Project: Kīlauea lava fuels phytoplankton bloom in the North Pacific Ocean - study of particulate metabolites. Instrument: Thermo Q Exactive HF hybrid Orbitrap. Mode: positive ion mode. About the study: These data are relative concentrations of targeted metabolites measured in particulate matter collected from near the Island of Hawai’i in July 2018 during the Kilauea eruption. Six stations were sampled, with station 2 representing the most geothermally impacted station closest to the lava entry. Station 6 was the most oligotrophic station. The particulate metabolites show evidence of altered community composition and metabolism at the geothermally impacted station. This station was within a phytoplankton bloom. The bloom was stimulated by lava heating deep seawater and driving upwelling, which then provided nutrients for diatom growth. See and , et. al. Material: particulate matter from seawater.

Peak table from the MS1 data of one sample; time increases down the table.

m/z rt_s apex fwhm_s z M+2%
95.0609 756 7.0e4 326 - -
197.0202 756 4.8e4 4 - -
156.9906 756 1.2e5 9 - -
111.0206 757 3.8e5 5 - -
103.9559 757 2.3e5 2 - -
94.5462 758 1.3e5 8 - -
199.9881 759 3.6e5 4 - -
103.9559 759 2.4e5 7 - -
102.0420 759 5.3e4 2 - -
95.0496 761 6.5e4 2 - -
297.2789 762 9.3e4 3 1 -
102.0412 762 6.4e4 11 - -
122.5572 762 4.7e4 2 - -
674.4630 762 5.8e5 3 1 10
545.3114 762 1.2e5 3 1 -
348.1952 762 5.2e4 3 - -
111.0206 762 4.3e5 9 - -
199.9880 762 3.9e5 6 - -
94.5467 762 1.1e5 8 - -
657.4364 762 1.0e5 2 1 -
601.3740 762 5.4e4 3 1 -
489.2487 762 4.4e4 2 - -
131.5336 763 4.0e5 251 - -
156.9906 763 1.2e5 27 - -
141.9835 763 4.5e4 31 - -
199.0139 764 1.5e5 414 - -
384.3473 764 3.2e5 3 1 -
338.3417 764 2.8e5 3 1 -
228.1958 764 9.3e4 4 - -
222.6134 764 5.2e4 15 - -
244.1907 765 5.0e4 3 - -
95.0496 765 7.1e4 4 - -
103.9559 765 2.4e5 7 - -
94.5461 766 1.3e5 12 - -
105.0451 767 1.1e5 144 - -
124.0413 768 5.6e4 11 - -
102.0275 768 5.6e4 15 - -
188.5633 769 8.8e4 2 - -
95.0496 769 7.5e4 4 - -
111.0205 769 3.8e5 3 - -
144.9707 769 4.6e4 6 - -
102.0917 769 1.0e5 16 - -
209.0768 770 5.6e4 33 - -
200.0076 771 7.3e5 472 - -
102.0917 771 1.0e5 2 - -
474.3135 772 1.1e5 3 1 -
197.0201 772 4.6e4 8 - -
95.0495 773 6.6e4 2 - -
211.9843 774 1.6e5 413 - -
111.0206 775 4.2e5 7 - -
172.9564 775 3.5e5 2 - -
172.9564 776 3.6e5 38 - -
371.3156 776 5.0e4 3 - -
103.9559 777 2.5e5 21 - -
209.9873 777 2.4e5 422 - -
131.0351 778 5.0e4 12 - -
144.9681 780 4.6e4 13 - -
188.5634 780 1.1e5 41 - -
197.0201 781 5.0e4 23 - -
124.0411 781 5.9e4 3 - -
111.0205 782 4.7e5 7 - -
94.5460 782 1.5e5 15 - -
102.0414 782 5.3e4 5 - -
222.6152 782 5.0e4 5 - -
144.9945 782 4.6e4 4 - -
102.0917 782 9.7e4 12 - -
124.0415 782 5.8e4 6 - -
102.0273 782 4.6e4 4 - -
199.9880 783 3.6e5 58 1 -
111.0206 784 4.4e5 3 - -
214.9862 784 5.5e4 11 - -
222.6138 784 4.6e4 6 - -
111.0205 785 4.5e5 3 - -
221.1567 785 4.4e4 25 - -
102.0273 785 5.8e4 5 - -
144.9941 787 5.4e4 3 - -
102.0410 787 5.0e4 3 - -
391.2843 787 6.0e5 3 1 4
91.0296 788 1.4e5 209 - -
94.5467 788 1.3e5 19 - -
124.0415 788 4.9e4 5 - -
156.9906 788 1.1e5 21 - -
111.5222 788 4.9e4 29 - -
95.0496 789 6.2e4 3 - -
222.6146 789 4.5e4 6 - -
124.0413 790 4.5e4 6 - -
103.9559 793 2.4e5 6 - -
111.5411 793 2.0e5 12 - -
222.6157 795 4.6e4 4 - -
218.9367 795 4.5e4 189 - -
111.0206 796 4.0e5 4 - -
105.0451 796 1.1e5 23 - -
95.0496 796 6.5e4 7 - -
131.0351 797 4.4e4 11 - -
111.0206 797 3.8e5 1 - -
214.9862 797 5.1e4 57 - -
124.0413 799 5.2e4 9 - -
111.0205 799 4.3e5 7 - -
95.0496 799 5.2e4 6 - -
103.9559 804 2.4e5 8 - -
143.0605 804 2.8e5 364 - -
124.0413 805 5.8e4 14 - -
94.5460 805 1.5e5 26 - -
111.0205 805 3.8e5 1 - -
197.0201 806 4.7e4 5 - -
95.0496 806 5.8e4 4 - -
91.0296 806 1.4e5 13 - -
103.9559 807 2.3e5 2 - -
111.0206 809 4.2e5 4 - -
222.6153 809 4.5e4 10 - -
143.5621 809 4.5e4 56 - -
95.0496 810 5.4e4 4 - -
419.3157 810 4.4e4 8 - -
103.9559 811 2.4e5 6 - -
111.0205 811 4.1e5 3 - -
221.1567 811 4.6e4 31 - -
131.0350 812 4.7e4 6 - -
111.5221 812 5.0e4 13 - -
215.9799 813 2.3e5 93 - -
103.9559 816 2.5e5 2 - -
91.0296 816 1.6e5 15 - -
131.0350 816 4.4e4 5 - -
102.0917 817 1.0e5 34 - -
95.0496 817 4.8e4 3 - -
103.9559 818 2.6e5 10 - -
111.0205 818 3.7e5 2 - -
102.0410 818 4.4e4 8 - -
94.5460 820 1.4e5 7 - -
111.0206 820 3.5e5 3 - -
172.9564 821 3.1e5 16 - -
111.0205 823 4.1e5 4 - -
124.0412 823 5.1e4 14 - -
224.9713 823 4.7e4 243 - -
95.0496 824 6.5e4 9 - -
111.0206 825 3.4e5 3 - -
94.5463 825 1.4e5 7 - -
104.0373 826 5.5e4 342 - -
105.0451 827 1.2e5 27 - -
222.6140 827 4.6e4 7 - -
199.9880 828 2.2e5 7 - -
91.0296 828 1.4e5 5 - -
477.2930 828 1.0e5 3 1 -
494.3196 828 9.2e4 3 1 -
144.9703 828 4.8e4 2 - -
95.0496 830 5.3e4 11 - -
172.9564 830 2.8e5 84 - -
103.9559 831 2.5e5 6 - -
205.0172 831 2.0e5 277 1 -
231.8747 831 1.7e5 340 - -
111.0205 832 3.7e5 1 - -
124.0413 832 4.7e4 3 - -
214.9426 832 3.6e5 399 - -
111.0205 833 3.9e5 7 - -
531.4082 833 7.5e4 3 1 -
91.0296 834 1.3e5 9 - -
144.9941 834 5.9e4 8 - -
124.0413 834 4.6e4 21 - -
102.0412 834 4.5e4 10 - -
103.9559 837 2.6e5 21 - -
94.5460 838 1.4e5 21 - -
111.0205 839 4.1e5 1 - -
91.0296 840 1.2e5 3 - -
111.0205 840 4.1e5 4 - -
216.9397 841 2.4e5 371 - -
207.0176 841 4.7e4 164 - -
535.8386 841 1.5e5 1 - -
494.8118 841 1.2e5 1 - -
531.8441 841 1.1e5 1 - -
215.9833 841 7.2e4 179 - -
508.8280 841 5.7e4 1 - -
199.9881 841 2.3e5 25 - -
95.0495 841 4.5e4 2 - -
91.0295 842 1.2e5 2 - -
509.5043 844 7.4e4 4 1 -
111.0205 844 3.8e5 3 - -
95.0495 844 5.0e4 2 - -
144.9933 846 4.5e4 3 - -
156.9907 847 8.9e4 74 - -
106.0529 848 5.7e4 273 - -
92.0374 849 4.4e5 417 - -
95.0496 849 5.1e4 5 - -
94.5463 851 1.3e5 11 - -
91.0296 851 1.4e5 4 - -
95.0495 851 4.5e4 2 - -
537.5357 852 6.4e4 16 - -
94.5464 853 1.5e5 7 - -
124.0413 854 5.4e4 6 - -
91.0296 856 1.4e5 4 - -
95.0496 857 4.4e4 3 - -
111.0206 857 3.7e5 3 - -
536.1659 858 2.5e5 3 1 27
144.9707 859 5.2e4 3 - -
199.9881 860 1.7e5 49 - -
293.8274 860 6.4e4 134 - -
214.9862 860 4.8e4 37 - -
91.0296 861 1.3e5 4 - -
111.0205 863 3.8e5 7 - -
91.0296 863 1.4e5 3 - -
144.9933 864 5.0e4 2 - -
559.5175 866 9.6e4 4 1 -
91.0296 866 1.3e5 4 - -
582.5934 866 5.9e4 3 1 -
144.9704 867 4.6e4 8 - -
105.0451 868 1.2e5 37 - -
144.9949 869 4.8e4 5 - -
91.0296 870 1.3e5 6 - -
565.5671 873 4.9e4 19 - -
289.8333 874 8.3e4 192 - -
91.0296 876 1.3e5 2 - -
105.0451 876 1.2e5 19 - -
111.0206 878 3.5e5 3 - -
124.0413 878 5.1e4 19 - -
141.0005 878 4.3e5 149 - -
520.4366 878 8.0e4 2 1 -
216.0964 878 7.4e4 30 - -
95.0496 878 5.0e4 18 - -
198.1853 879 5.1e4 20 - -
94.5460 880 1.6e5 38 - -
216.1414 880 7.3e4 195 - -
95.0496 880 5.2e4 10 - -
221.1567 880 5.1e4 73 - -
95.0443 880 2.2e5 615 - -
512.5042 880 7.9e4 5 - -
188.5634 880 6.0e4 14 - -
91.0296 882 1.4e5 11 - -
199.0536 882 5.3e4 28 - -
233.8717 883 1.7e5 286 - -
291.8303 883 1.1e5 216 - -
235.8688 884 6.1e4 215 - -
308.7625 884 4.6e4 127 - -
610.1845 886 8.7e4 3 1 38
587.5488 887 9.4e4 4 1 -
91.0296 888 1.2e5 3 - -
610.6248 888 5.4e4 4 1 -
91.0296 892 1.3e5 3 - -
94.5471 893 1.2e5 39 - -
105.0451 893 1.1e5 6 - -
144.9961 894 4.7e4 7 - -
680.4803 895 3.3e5 3 1 9
708.5117 895 2.3e5 3 1 12
91.0296 895 1.4e5 5 - -
91.0296 898 1.4e5 4 - -
105.0451 900 1.1e5 5 - -
91.0296 902 1.3e5 3 - -
105.0451 904 1.0e5 4 - -
124.0413 904 4.4e4 38 - -
91.0296 905 1.2e5 1 - -
94.5460 906 1.7e5 81 - -
182.0330 907 2.2e5 376 - -
91.0296 907 1.2e5 2 - -
111.0206 908 2.7e5 2 - -
593.5985 908 2.4e5 5 1 12
105.0451 908 1.0e5 2 - -
184.0302 908 8.8e4 285 - -
111.0206 910 2.8e5 2 - -
105.0451 912 1.2e5 6 - -
111.0206 913 2.8e5 3 - -
91.0296 914 1.3e5 9 - -
105.0451 915 1.0e5 3 - -
540.5356 916 5.5e4 8 1 -
144.9707 916 4.9e4 7 - -
750.4077 920 6.0e4 4 1 39
111.0206 921 2.8e5 16 - -
91.0296 923 1.3e5 7 - -
105.0451 923 1.1e5 4 - -
144.9704 925 5.3e4 7 - -
105.0451 927 1.1e5 5 - -
144.9935 929 5.6e4 3 - -
102.1281 931 1.3e5 1 - -
105.0450 931 1.0e5 3 - -
111.0205 935 2.6e5 37 - -
196.8651 936 4.5e4 185 - -
722.9781 936 5.6e4 184 - -
91.0296 937 1.2e5 13 - -
105.0451 937 1.0e5 5 - -
105.0451 939 9.9e4 3 - -
717.0613 940 9.2e4 194 - -
105.0451 942 1.0e5 2 - -
105.0451 944 1.1e5 2 - -
105.0451 945 1.1e5 3 - -
711.0701 946 1.6e5 207 - -
91.0296 946 1.2e5 95 - -
722.0167 946 4.8e4 191 - -
164.9205 947 7.3e4 154 - -
105.0451 950 1.1e5 4 - -
340.0474 954 4.8e4 173 - -
144.9943 956 4.9e4 7 - -
105.0451 957 1.1e5 6 - -
715.0642 963 1.5e5 205 - -
105.0451 964 1.0e5 3 - -
338.0502 965 5.9e4 177 - -
105.0451 966 1.0e5 7 - -
716.0256 966 9.1e4 203 - -
718.0226 968 1.0e5 208 - -
714.0285 968 5.4e4 198 - -
720.0196 971 8.3e4 210 - -
709.0731 972 8.4e4 197 - -
152.0566 972 5.2e4 222 - -
111.0205 974 2.0e5 54 - -
713.0672 975 1.9e5 205 - -
105.0451 977 1.0e5 9 - -
343.0057 981 6.0e4 190 - -
297.9358 981 5.8e4 76 - -
354.9320 983 5.8e4 279 - -
94.5460 987 1.5e5 51 - -
105.0451 988 9.8e4 61 - -
114.5586 993 2.0e5 215 - -
196.0068 998 5.3e4 178 - -
198.9651 998 6.6e4 155 - -
194.0097 1011 7.3e4 175 - -
140.1434 1011 4.5e4 77 - -
187.1264 1011 8.5e4 91 - -
144.1384 1011 7.3e4 144 - -
216.0963 1012 5.0e4 39 - -
172.1525 1012 6.5e4 70 - -
144.9937 1013 5.9e4 2 - -
186.1853 1013 4.8e4 201 - -
200.9622 1014 4.8e4 129 - -
104.1074 1016 3.4e5 122 - -
94.5471 1030 8.8e4 57 - -
174.1277 1034 5.7e4 232 - -
101.0795 1035 5.2e4 288 - -
94.5466 1036 7.7e4 10 - -
94.5464 1040 7.4e4 8 - -
110.5220 1040 4.4e4 8 - -
158.1539 1041 9.0e4 234 - -
250.9878 1042 7.2e4 144 - -
94.5462 1042 7.1e4 13 - -
144.9949 1047 4.5e4 7 - -
94.5466 1054 5.2e4 15 - -
94.5460 1062 7.4e4 10 - -
345.0027 1062 4.8e4 176 - -
144.9949 1062 5.4e4 3 - -
144.9708 1064 5.0e4 2 - -
162.9069 1064 6.0e4 60 - -
225.1961 1066 6.4e4 136 - -
94.5460 1067 5.4e4 4 - -
144.9707 1071 6.0e4 4 - -
94.5461 1071 5.7e4 4 - -
203.9336 1071 5.0e4 51 - -
218.1571 1071 5.0e4 79 - -
147.9773 1073 7.3e4 409 - -
144.9963 1073 4.8e4 8 - -
96.9222 1073 4.7e4 138 - -
200.1465 1073 5.0e5 93 - -
298.7873 1073 6.0e4 79 - -
398.7127 1073 5.0e4 41 - -
396.7156 1073 4.7e4 39 - -
425.2874 1074 1.3e5 91 1 -
180.8730 1074 1.1e5 56 - -
217.1046 1074 6.3e4 83 - -
296.7902 1074 6.0e4 89 - -
190.9019 1074 6.4e4 24 - -
223.8966 1075 7.2e4 52 - -
201.1499 1075 5.5e4 71 - -
107.9672 1075 4.5e4 27 - -
105.9541 1076 1.5e5 446 - -
145.9792 1076 1.4e5 559 - -
231.9285 1076 7.2e4 26 - -
262.9262 1076 6.2e4 44 - -
103.9559 1077 3.6e5 224 - -
221.8996 1077 2.2e5 54 - -
170.0964 1077 2.1e5 363 - -
136.0216 1077 1.4e5 38 - -
112.1123 1078 1.5e5 1 - -
180.0897 1079 2.0e5 2 - -
170.0560 1079 1.4e5 1 - -
